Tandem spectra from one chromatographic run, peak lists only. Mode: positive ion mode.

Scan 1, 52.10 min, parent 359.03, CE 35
M/Z:
358.98 343.00 342.05 341.08 340.44 338.99 331.25 327.04 323.39 322.63 318.02 317.14 313.13 312.25 305.06 301.68 287.97 287.08 286.34 271.02 270.10 269.02 268.08 265.15
norm. int.:
77 50 39 999 367 99 40 130 56 39 44 49 43 51 32 32 43 57 33 51 242 163 76 46

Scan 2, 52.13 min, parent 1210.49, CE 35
M/Z:
1194.72 1193.11 1191.72 1190.45 1188.43 1186.93 1186.09 1183.47 1180.58 1178.72 1166.83 1166.21 1148.57 1147.16 1137.62 1127.23 1120.17 1119.50 1108.26 1106.05 1085.98 1083.72 1080.94 1078.50 1074.38 1041.39 1024.04 1016.03 940.77 877.46 858.00 802.57 692.61 685.57 649.75 639.36
norm. int.:
188 589 714 339 190 268 886 207 211 999 315 593 576 325 441 346 694 281 168 519 470 259 143 309 265 395 290 272 165 290 176 208 290 546 179 234

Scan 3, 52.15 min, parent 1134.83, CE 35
M/Z:
1131.67 1122.24 1120.65 1118.73 1117.39 1113.21 1109.32 1107.35 1099.97 1095.57 1089.43 1087.59 1072.93 1061.98 1024.14 993.32 988.82 980.07 941.52 907.93 903.86 896.65 887.94 872.35 855.56 815.69 794.85 772.51 695.63 684.77 662.66 661.31 660.37 653.60 506.58 471.22
norm. int.:
162 250 356 100 999 141 251 151 167 775 91 434 208 133 179 173 257 99 91 177 202 135 149 93 143 145 177 91 177 141 88 82 92 200 157 126

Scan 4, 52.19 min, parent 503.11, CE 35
M/Z:
485.69 485.04 484.29 483.07 482.14 466.93 461.93 459.05 456.70 415.04 408.96 389.03 341.04 298.89 298.16 281.12 265.17 221.14
norm. int.:
48 233 106 61 36 56 30 50 50 237 55 36 118 65 39 999 36 78

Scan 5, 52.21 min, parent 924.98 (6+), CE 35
M/Z:
1306.64 1290.81 1176.55 1105.95 1103.97 1102.30 1099.57 1086.68 1056.75 1022.94 1014.76 1004.85 999.31 984.06 980.63 968.39 964.02 962.98 954.45 942.72 940.57 930.01 906.88 906.02 900.16 888.46 876.82 864.73 862.51 836.65 827.51 804.74 781.23 780.29 759.79 558.68
norm. int.:
236 185 197 348 397 336 279 241 300 229 253 607 188 375 999 502 489 254 221 222 364 235 634 225 275 300 214 390 250 268 231 197 212 756 306 236

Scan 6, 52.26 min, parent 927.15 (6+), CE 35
M/Z:
1297.00 1201.40 1196.83 1182.16 1179.92 1175.33 1157.96 1144.66 1143.66 1138.24 1129.65 1110.73 1104.46 1102.32 1033.65 1026.71 1015.17 1009.57 1008.68 997.23 990.87 972.86 969.00 968.22 957.80 909.24 904.06 900.58 882.41 858.69 854.19 845.71 780.41 762.42 758.57 714.58
norm. int.:
384 999 287 564 455 244 287 378 203 228 471 244 200 212 241 215 288 197 200 236 249 641 386 390 633 196 391 454 375 589 579 204 518 263 482 212

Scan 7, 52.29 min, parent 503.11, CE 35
M/Z:
502.92 485.05 484.33 482.99 466.93 459.71 443.95 443.11 438.80 414.96 409.04 389.12 341.09 298.77 281.07 221.15
norm. int.:
31 287 105 70 40 33 77 66 39 257 56 32 113 68 999 87

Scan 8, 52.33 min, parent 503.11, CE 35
M/Z:
485.15 484.45 483.20 466.93 464.78 462.02 444.14 443.32 415.18 408.97 389.06 341.08 298.93 281.03 265.05 221.08
norm. int.:
183 138 75 37 36 73 42 52 238 55 54 125 38 999 43 53

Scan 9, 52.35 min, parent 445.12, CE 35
M/Z:
429.09 427.13 426.50 425.12 408.95 403.95 401.29 400.54 398.76 386.98 386.11 350.96 341.08 333.06
norm. int.:
999 290 181 46 58 40 30 37 42 33 81 45 234 31

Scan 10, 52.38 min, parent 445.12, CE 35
M/Z:
436.78 429.11 427.19 426.40 425.10 409.14 401.35 386.11 351.11 341.09 330.85
norm. int.:
31 999 323 74 53 32 31 58 106 170 58

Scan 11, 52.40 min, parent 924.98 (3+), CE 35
M/Z:
1448.37 1267.46 1232.99 1196.60 1192.74 1153.96 1145.25 1138.59 1087.30 1079.24 1063.84 1010.30 1005.41 988.09 982.67 980.88 968.37 964.18 961.05 956.07 946.44 936.11 910.84 909.18 907.68 906.74 905.67 896.87 887.07 878.30 875.24 870.32 864.14 853.81 797.79 759.00
norm. int.:
302 327 480 835 517 374 306 566 472 456 409 505 326 377 999 313 374 535 637 641 423 338 373 594 368 386 356 566 376 390 753 402 334 370 392 406

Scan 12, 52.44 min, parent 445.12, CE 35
M/Z:
444.93 429.21 428.50 426.98 425.14 422.09 408.97 400.96 399.30 390.30 386.25 385.59 371.14 358.71 351.09 341.01 331.01 327.03 309.02 297.00 277.07
norm. int.:
34 999 279 561 55 45 73 55 50 33 60 51 36 37 150 342 64 53 36 41 38

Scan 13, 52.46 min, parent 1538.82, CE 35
M/Z:
1519.72 1517.91 1514.56 1513.28 1509.49 1496.06 1494.25 1492.00 1467.28 1462.59 1416.72 1368.11 1344.19 1265.50 1237.74 1203.97 1202.81 1196.50 1194.70 1146.31 1120.63 1084.00 1079.89 1075.91 1041.90 1018.67 891.17 634.51
norm. int.:
125 759 84 360 119 694 93 999 106 48 189 68 394 253 91 367 63 58 145 102 327 93 88 143 247 55 89 63

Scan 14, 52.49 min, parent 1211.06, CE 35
M/Z:
1196.35 1195.59 1192.85 1189.64 1187.66 1182.91 1180.23 1177.96 1171.43 1160.89 1147.14 1139.25 1136.47 1124.81 1117.22 1115.81 1114.34 1108.33 1106.82 1089.97 1088.62 1084.61 1080.37 1075.18 1059.01 1053.32 1026.67 1009.10 990.19 912.21 882.54 809.19 807.32 777.32 633.52 531.62
norm. int.:
330 119 171 208 236 999 682 154 282 112 173 347 519 678 288 286 175 138 196 240 723 485 144 457 224 393 298 657 183 612 270 126 195 118 116 328

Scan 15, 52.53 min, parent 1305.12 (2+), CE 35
M/Z:
1865.52 1834.54 1812.18 1612.37 1602.09 1561.49 1551.00 1549.81 1546.88 1530.90 1509.10 1480.52 1473.46 1452.04 1437.95 1392.51 1384.37 1378.94 1377.03 1350.88 1330.84 1284.74 1282.63 1278.87 1275.16 1265.08 1259.59 1219.91 1210.74 1203.74 1198.62 1174.91 1145.31 1109.27 1077.36 1015.63
norm. int.:
305 520 430 327 357 304 494 227 683 345 752 434 999 314 265 455 973 392 678 372 487 343 440 432 735 893 319 709 299 535 312 363 335 402 269 674

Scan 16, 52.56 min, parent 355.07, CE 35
M/Z:
339.14 337.13 284.88 267.01
norm. int.:
44 42 171 999

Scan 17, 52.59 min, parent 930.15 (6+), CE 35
M/Z:
1221.48 1220.10 1205.30 1200.95 1196.63 1175.85 1166.07 1125.19 1063.96 1061.83 1040.83 1029.18 1016.11 1014.65 999.84 991.16 985.74 972.87 960.44 917.87 913.94 911.08 909.23 905.83 904.35 902.49 883.91 882.54 870.95 858.79 815.61 807.24 793.26 758.43 735.43 451.80
norm. int.:
161 168 999 706 358 200 225 357 250 213 320 173 221 180 417 364 190 240 337 183 224 323 463 390 269 420 229 256 167 318 182 204 194 335 180 199

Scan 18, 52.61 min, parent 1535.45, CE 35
M/Z:
1521.52 1517.06 1516.07 1512.31 1507.82 1506.31 1503.71 1501.97 1498.92 1495.80 1494.57 1401.70 1397.16 1396.02 1341.40 1281.63 1214.07 1206.81 1205.43 1204.26 1200.26 1195.10 1189.64 1184.78 1132.31 1112.22 1064.89 903.52 899.88 897.75 668.15
norm. int.:
67 264 475 84 335 119 367 952 136 999 492 41 79 99 35 45 75 166 112 538 466 180 360 31 86 77 260 144 56 84 45

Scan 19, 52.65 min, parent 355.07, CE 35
M/Z:
339.16 336.87 285.00 267.02
norm. int.:
38 64 136 999

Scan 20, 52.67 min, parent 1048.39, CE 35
M/Z:
1030.72 1030.08 1026.99 1023.74 1016.32 991.88 990.91 985.91 982.66 975.34 950.54 935.19 933.91 928.23 924.53 923.64 920.05 896.01 894.94 891.91 875.36 873.45 871.67 854.45 853.05 833.92 795.97 761.12 717.12 694.52 611.77 585.90 475.64 468.32 402.40 391.54
norm. int.:
934 999 236 313 260 298 976 579 170 752 293 215 270 424 226 269 499 372 294 239 370 176 529 233 172 208 201 230 230 173 359 199 525 199 205 198

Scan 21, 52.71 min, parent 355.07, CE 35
M/Z:
339.01 336.87 284.98 266.97
norm. int.:
37 64 143 999

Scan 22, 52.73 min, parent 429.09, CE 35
M/Z:
411.19 410.40 393.17 358.58 341.03 318.85
norm. int.:
84 59 32 120 999 51

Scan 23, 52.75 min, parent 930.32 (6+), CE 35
M/Z:
1205.34 1200.97 1198.67 1197.91 1183.89 1161.75 1157.48 1133.87 1133.18 1131.68 1110.76 1107.53 1036.79 999.55 991.83 990.22 988.17 961.07 943.23 915.37 912.15 911.51 910.00 906.91 903.64 900.01 897.81 881.90 870.93 858.19 844.85 830.75 816.03 780.23 770.45 758.60
norm. int.:
376 920 306 287 403 580 380 316 999 257 354 437 234 343 359 264 359 822 459 370 402 613 260 464 280 679 344 281 408 241 343 231 311 254 282 485

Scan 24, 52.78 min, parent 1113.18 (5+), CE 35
M/Z:
1439.18 1437.99 1429.22 1334.69 1331.92 1319.35 1316.11 1296.98 1282.02 1259.44 1258.45 1253.81 1253.05 1251.22 1225.86 1225.00 1221.07 1220.32 1219.66 1202.40 1201.43 1196.44 1192.32 1172.04 1171.43 1169.74 1167.01 1143.43 1138.78 1092.02 1071.80 1068.29 1053.35 1049.41 959.12 837.10
norm. int.:
276 622 335 348 354 338 291 360 272 722 399 403 587 287 488 732 553 277 276 875 517 999 353 421 873 482 332 636 275 358 354 357 751 551 565 337

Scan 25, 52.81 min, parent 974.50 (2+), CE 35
M/Z:
1488.94 1212.96 1181.97 1172.14 1140.66 1132.34 1115.02 1105.28 1094.46 1076.00 1070.66 1068.54 1062.28 1055.45 1042.06 1026.94 1017.33 1015.30 1010.87 1004.94 996.78 992.43 989.90 986.30 984.40 981.73 958.68 956.31 954.87 942.55 934.14 915.53 911.71 873.44 860.20 588.62
norm. int.:
227 203 409 370 391 244 228 416 999 457 276 586 273 206 230 580 811 410 257 267 519 519 338 424 505 300 696 347 369 294 389 253 212 242 304 226

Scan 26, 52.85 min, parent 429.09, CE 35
M/Z:
411.18 410.40 358.57 341.11 318.83
norm. int.:
85 47 122 999 52

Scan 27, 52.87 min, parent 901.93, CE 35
M/Z:
888.02 886.95 885.58 884.81 884.07 883.23 880.70 879.06 867.64 861.67 840.43 839.45 821.53 787.29 786.45 762.06 753.85 751.13 738.82 722.91 701.90 668.86 651.45 402.44
norm. int.:
206 240 314 152 340 999 187 212 237 292 159 380 192 512 170 382 461 153 130 146 237 163 166 161

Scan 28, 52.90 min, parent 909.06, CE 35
M/Z:
895.92 895.23 893.13 890.73 889.81 888.63 886.96 886.35 877.98 865.19 863.26 862.20 859.40 858.12 851.35 849.85 849.06 846.77 833.52 827.07 825.53 824.62 799.98 795.04 793.96 781.92 772.72 764.52 759.40 753.28 745.35 737.68 727.16 684.83 674.71 558.42
norm. int.:
647 797 477 732 999 765 203 207 378 218 317 409 537 179 357 467 323 299 207 262 174 421 254 493 416 185 389 252 175 280 248 221 346 251 234 171

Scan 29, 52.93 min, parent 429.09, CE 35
M/Z:
411.13 410.34 358.60 341.03 334.99 319.02
norm. int.:
80 35 112 999 43 40

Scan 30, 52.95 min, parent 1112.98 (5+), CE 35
M/Z:
1438.36 1437.60 1381.00 1331.76 1297.25 1265.85 1259.57 1258.23 1253.52 1252.56 1225.32 1224.69 1205.57 1202.97 1201.33 1197.10 1196.13 1192.62 1171.84 1171.23 1153.58 1139.76 1097.95 1096.84 1094.82 1090.75 1068.18 1067.24 1053.03 1049.70 1045.85 1002.92 994.73 959.60 951.52 933.75
norm. int.:
457 363 318 211 270 218 397 239 821 287 622 231 256 284 214 254 999 402 310 350 230 208 223 243 216 313 512 208 533 236 229 301 301 635 271 208

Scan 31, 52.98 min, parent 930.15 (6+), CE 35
M/Z:
1297.16 1291.04 1220.77 1206.04 1205.34 1201.10 1183.80 1182.48 1162.05 1133.71 1120.33 1103.70 1078.26 1061.65 1023.91 1010.73 998.77 990.73 987.48 973.05 960.55 943.60 915.27 912.33 911.54 907.40 896.54 882.37 878.45 875.58 870.94 854.76 815.72 800.40 759.59 758.50
norm. int.:
637 258 377 515 798 912 493 351 306 520 411 276 528 411 420 287 301 547 655 439 467 573 679 712 999 903 427 469 276 383 378 326 279 259 468 716

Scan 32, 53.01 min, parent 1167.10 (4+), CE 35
M/Z:
1771.64 1736.75 1708.43 1668.86 1489.88 1472.10 1413.89 1397.17 1380.55 1304.38 1302.36 1301.55 1294.30 1291.55 1279.84 1247.07 1234.61 1226.35 1218.83 1153.36 1151.40 1148.92 1148.19 1143.65 1141.23 1139.81 1139.16 1130.43 1128.88 1120.62 1115.34 1114.48 1109.52 1046.75 885.86 864.54
norm. int.:
312 245 230 131 273 126 159 151 321 700 357 868 177 999 453 368 277 122 134 659 854 302 840 153 400 320 446 281 346 150 216 295 631 152 122 121

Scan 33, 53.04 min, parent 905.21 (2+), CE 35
M/Z:
1489.51 1094.27 1092.98 1080.62 1079.74 1043.89 1037.83 1024.04 1015.51 1011.46 1008.71 998.32 982.47 972.43 971.33 965.85 950.42 948.21 891.40 887.49 886.69 884.39 883.65 882.53 881.78 869.71 868.87 867.75 858.83 850.59 848.76 847.98 845.47 806.05 794.51 790.82
norm. int.:
285 248 263 783 261 230 398 484 314 363 494 242 363 646 799 271 353 888 364 623 570 217 224 440 250 312 296 603 286 344 276 594 289 237 246 999

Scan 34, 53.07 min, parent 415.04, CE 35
M/Z:
399.13 397.18 396.40 344.73 326.98 321.19 301.10
norm. int.:
35 128 85 109 999 50 35

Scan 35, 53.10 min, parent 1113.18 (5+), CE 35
M/Z:
1438.60 1437.65 1344.65 1338.87 1335.17 1334.12 1282.07 1254.94 1253.52 1251.92 1250.12 1225.39 1224.67 1220.99 1202.49 1201.42 1197.72 1194.62 1171.58 1170.57 1138.99 1082.61 1081.30 1054.12 1053.46 1045.72 1008.92 999.48 966.54 959.14 951.07 932.67 878.48 871.65 836.73 758.70
norm. int.:
441 467 244 461 453 260 470 380 430 250 453 587 999 243 284 743 261 293 482 291 290 304 307 322 377 518 295 238 274 500 403 458 267 260 393 235

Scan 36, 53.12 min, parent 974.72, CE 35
M/Z:
966.01 963.15 960.85 959.44 956.90 956.07 952.92 950.82 948.00 946.95 942.51 939.12 938.25 937.34 925.09 922.54 919.50 917.35 915.22 910.81 908.35 894.14 881.15 867.55 860.44 859.80 855.97 849.47 836.29 812.37 803.16 786.93 665.24 448.90 427.27 412.38
norm. int.:
149 103 322 649 261 999 305 140 307 292 112 94 315 153 231 105 331 151 161 139 519 86 189 117 125 234 237 90 91 210 191 122 122 94 84 124

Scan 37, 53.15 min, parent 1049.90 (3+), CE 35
M/Z:
1829.85 1601.94 1292.23 1258.35 1207.13 1201.16 1198.57 1187.05 1184.40 1176.18 1171.65 1169.11 1162.09 1160.62 1133.40 1127.95 1127.33 1117.00 1104.41 1100.15 1097.14 1096.13 1089.23 1078.60 1056.17 1031.49 1029.71 1022.31 1003.53 1002.33 989.78 950.62 882.86 866.07 696.22 602.19
norm. int.:
158 156 196 313 999 239 533 460 220 262 227 879 520 478 492 676 759 223 441 464 392 508 293 415 180 523 354 234 137 490 242 224 224 170 140 140

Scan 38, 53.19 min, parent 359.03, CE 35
M/Z:
358.92 356.74 342.33 341.08 340.24 339.13 327.06 318.02 315.04 313.05 299.11 286.96 271.15 270.05 269.04 268.12 264.96
norm. int.:
69 38 54 999 186 41 80 34 32 52 41 37 115 152 184 71 70

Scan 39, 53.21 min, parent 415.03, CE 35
M/Z:
399.17 397.23 396.55 373.85 344.69 327.04 321.18
norm. int.:
55 122 101 35 125 999 44

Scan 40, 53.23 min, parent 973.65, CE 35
M/Z:
955.58 954.74 931.01 915.12 913.77 912.78 911.60 909.41 907.97 904.26 879.31 873.02 867.21 860.33 859.17 843.77 837.09 830.47 821.61 817.65 800.75 784.71 781.10 772.40 760.96 757.26 696.42 688.06 675.75 633.90 559.21 535.78 527.86 402.66 345.24 330.34
norm. int.:
999 729 191 235 393 638 192 216 258 296 170 279 204 536 423 280 422 187 430 704 318 335 244 336 289 149 215 195 166 203 169 173 253 146 199 160

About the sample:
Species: Homo sapiens
Mass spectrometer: Thermo LTQ XL
Study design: In-gel proteomic characterization of pooled exercise-induced sweat to deepen coverage of the sweat protein content. Pooled sweat was separated on two SDS-PAGE gels with different loading (peptide-based vs protein-based), and gel slices were analysed.
Preparation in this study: Sweat pooled, frozen, lyophilized; SDS-PAGE in 2 gels (175 ug peptides or 2 ug protein), slices excised, in-gel digested, reversed-phase nanoLC-MS/MS (Easy-Spray PepMap) on LTQ XL.
Run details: fraction: gel slice S; treatment: exercise on treadmill; method: gel loaded with 2ug_Protein; material: sweat
Project: The in-gel proteomic characterization of exercise-induced sweat - (part III)
